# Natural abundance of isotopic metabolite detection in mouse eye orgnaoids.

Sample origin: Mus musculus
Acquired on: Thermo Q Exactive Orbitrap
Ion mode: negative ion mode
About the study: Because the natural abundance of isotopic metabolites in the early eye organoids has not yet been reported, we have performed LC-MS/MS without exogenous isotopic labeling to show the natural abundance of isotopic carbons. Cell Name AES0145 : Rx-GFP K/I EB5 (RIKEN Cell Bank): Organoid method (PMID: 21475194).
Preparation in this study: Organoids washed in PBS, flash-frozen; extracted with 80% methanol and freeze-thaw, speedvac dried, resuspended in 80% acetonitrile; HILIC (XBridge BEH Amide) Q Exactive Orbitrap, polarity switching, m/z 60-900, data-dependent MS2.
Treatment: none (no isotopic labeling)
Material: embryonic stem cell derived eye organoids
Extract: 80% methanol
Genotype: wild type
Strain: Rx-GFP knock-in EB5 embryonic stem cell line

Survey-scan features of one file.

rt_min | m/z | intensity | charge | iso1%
12.33 | 699.004 | 7.2e4 | - | -
12.33 | 635.019 | 5.4e4 | - | -
12.36 | 132.946 | 1.3e5 | - | -
12.36 | 799.052 | 8.8e4 | - | -
12.36 | 170.102 | 7.6e4 | - | -
12.36 | 140.987 | 7.1e4 | - | -
12.36 | 95.026 | 5.9e4 | - | -
12.36 | 619.022 | 5.5e4 | - | -
12.36 | 240.080 | 5.3e4 | - | -
12.39 | 278.986 | 2.9e5 | - | -
12.39 | 142.022 | 2.4e5 | - | -
12.39 | 141.002 | 1.6e5 | - | -
12.39 | 280.078 | 1.5e5 | - | -
12.39 | 94.926 | 1.4e5 | - | -
12.39 | 172.958 | 9.9e4 | - | -
12.39 | 223.109 | 9.7e4 | - | -
12.39 | 135.051 | 8.2e4 | - | -
12.39 | 783.999 | 7.9e4 | - | -
12.39 | 756.983 | 6.1e4 | - | -
12.41 | 672.972 | 5.7e5 | - | -
12.41 | 836.985 | 3.4e5 | - | -
12.41 | 82.003 | 2.1e5 | - | -
12.41 | 343.002 | 2.0e5 | - | -
12.41 | 817.014 | 1.4e5 | - | -
12.41 | 424.047 | 1.4e5 | - | -
12.41 | 310.992 | 1.4e5 | - | -
12.41 | 795.980 | 1.2e5 | - | -
12.41 | 848.965 | 9.0e4 | - | -
12.41 | 528.031 | 7.7e4 | - | -
12.41 | 714.024 | 6.6e4 | - | -
12.41 | 171.046 | 6.4e4 | - | -
12.41 | 577.000 | 6.2e4 | - | -
12.41 | 118.030 | 6.1e4 | - | -
12.41 | 269.004 | 4.2e4 | - | -
12.44 | 342.044 | 5.9e5 | 1 | 12
12.44 | 320.062 | 4.2e5 | - | -
12.44 | 300.001 | 3.4e5 | 2 | 20
12.44 | 705.990 | 2.8e5 | - | -
12.44 | 364.026 | 2.0e5 | - | -
12.44 | 651.013 | 1.8e5 | - | -
12.44 | 446.030 | 1.5e5 | - | -
12.44 | 852.958 | 1.5e5 | - | -
12.44 | 550.013 | 1.3e5 | - | -
12.44 | 606.999 | 1.1e5 | - | -
12.44 | 141.066 | 1.0e5 | - | -
12.44 | 632.020 | 9.2e4 | - | -
12.44 | 113.024 | 7.7e4 | - | -
12.44 | 561.976 | 5.7e4 | - | -
12.44 | 247.120 | 5.6e4 | - | -
12.44 | 344.959 | 4.8e4 | - | -
12.47 | 508.964 | 3.1e5 | - | -
12.47 | 239.016 | 2.8e5 | - | -
12.47 | 305.041 | 2.1e5 | - | -
12.47 | 468.011 | 1.5e5 | - | -
12.47 | 302.052 | 1.2e5 | - | -
12.47 | 425.005 | 1.1e5 | - | -
12.47 | 788.996 | 1.0e5 | - | -
12.47 | 202.026 | 7.2e4 | - | -
12.47 | 500.043 | 6.9e4 | - | -
12.47 | 129.038 | 5.9e4 | - | -
12.50 | 746.990 | 4.0e5 | - | -
12.50 | 776.013 | 1.7e5 | - | -
12.50 | 222.930 | 8.9e4 | - | -
12.50 | 630.962 | 6.6e4 | - | -
12.52 | 140.971 | 7.0e5 | - | -
12.52 | 141.035 | 4.1e5 | - | -
12.52 | 260.998 | 2.3e5 | - | -
12.52 | 140.996 | 1.9e5 | - | -
12.52 | 305.165 | 9.6e4 | - | -
12.52 | 759.475 | 7.5e4 | - | -
12.52 | 701.028 | 6.3e4 | - | -
12.52 | 589.011 | 6.3e4 | - | -
12.52 | 79.452 | 5.8e4 | - | -
12.55 | 82.030 | 7.4e4 | - | -
12.55 | 141.049 | 6.5e4 | - | -
12.58 | 141.037 | 2.9e5 | - | -
12.58 | 507.007 | 1.1e5 | - | -
12.58 | 718.470 | 6.6e4 | - | -
12.58 | 211.059 | 6.6e4 | - | -
12.58 | 897.502 | 4.9e4 | - | -
12.60 | 499.039 | 3.7e5 | - | -
12.60 | 90.048 | 1.3e5 | - | -
12.60 | 275.012 | 8.1e4 | - | -
12.60 | 706.992 | 7.2e4 | - | -
12.60 | 759.976 | 7.0e4 | - | -
12.60 | 643.981 | 6.7e4 | - | -
12.63 | 676.968 | 1.9e5 | - | -
12.63 | 259.022 | 1.3e5 | - | -
12.63 | 592.029 | 7.6e4 | - | -
12.63 | 135.051 | 7.3e4 | - | -
12.63 | 624.487 | 6.6e4 | - | -
12.66 | 754.980 | 5.2e5 | - | -
12.66 | 74.025 | 4.6e5 | - | -
12.66 | 799.974 | 1.9e5 | - | -
12.66 | 735.010 | 1.4e5 | 2 | 53
12.66 | 223.005 | 1.3e5 | - | -
12.66 | 631.971 | 1.1e5 | - | -
12.66 | 308.031 | 1.0e5 | - | -
12.66 | 304.881 | 9.9e4 | - | -
12.66 | 181.072 | 9.8e4 | - | -
